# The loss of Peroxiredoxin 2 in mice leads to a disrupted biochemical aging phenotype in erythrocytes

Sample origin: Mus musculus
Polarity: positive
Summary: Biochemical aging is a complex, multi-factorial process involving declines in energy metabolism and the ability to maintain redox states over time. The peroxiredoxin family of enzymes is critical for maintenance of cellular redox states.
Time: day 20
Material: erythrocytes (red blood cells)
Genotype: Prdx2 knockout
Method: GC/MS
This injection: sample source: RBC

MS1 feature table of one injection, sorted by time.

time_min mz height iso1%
4.73 154.1 7.8e4 -
4.74 124.5 1.8e5 -
4.74 268.2 1.4e5 -
4.74 153.2 7.1e4 -
4.74 98.2 2.5e5 -
4.74 106.1 2.5e5 -
4.74 193.2 2.3e5 -
4.74 103.1 2.1e5 -
4.74 52.0 2.1e5 -
4.74 194.1 1.9e5 -
4.74 105.1 1.7e5 -
4.74 181.1 1.5e5 -
4.74 253.0 1.4e5 -
4.74 184.2 1.1e5 -
4.74 93.1 1.0e5 -
4.74 141.2 9.0e4 -
4.74 266.2 7.6e4 -
4.74 134.2 2.9e5 -
4.74 108.1 2.8e5 -
4.74 90.1 2.8e5 -
4.74 66.1 2.6e5 -
4.74 67.1 2.6e5 -
4.74 89.1 2.5e5 -
4.74 91.0 2.5e5 -
4.74 210.1 2.4e5 25
4.74 65.1 2.2e5 -
4.74 101.1 2.2e5 -
4.74 109.1 2.2e5 -
4.74 165.1 2.0e5 -
4.74 168.7 2.0e5 -
4.74 92.1 2.0e5 -
4.74 110.1 1.9e5 -
4.74 52.1 1.9e5 -
4.74 168.2 1.8e5 -
4.74 102.1 1.8e5 -
4.74 80.1 1.8e5 -
4.74 180.2 1.5e5 -
4.74 183.2 1.3e5 -
4.74 253.4 1.2e5 -
4.74 267.2 1.2e5 -
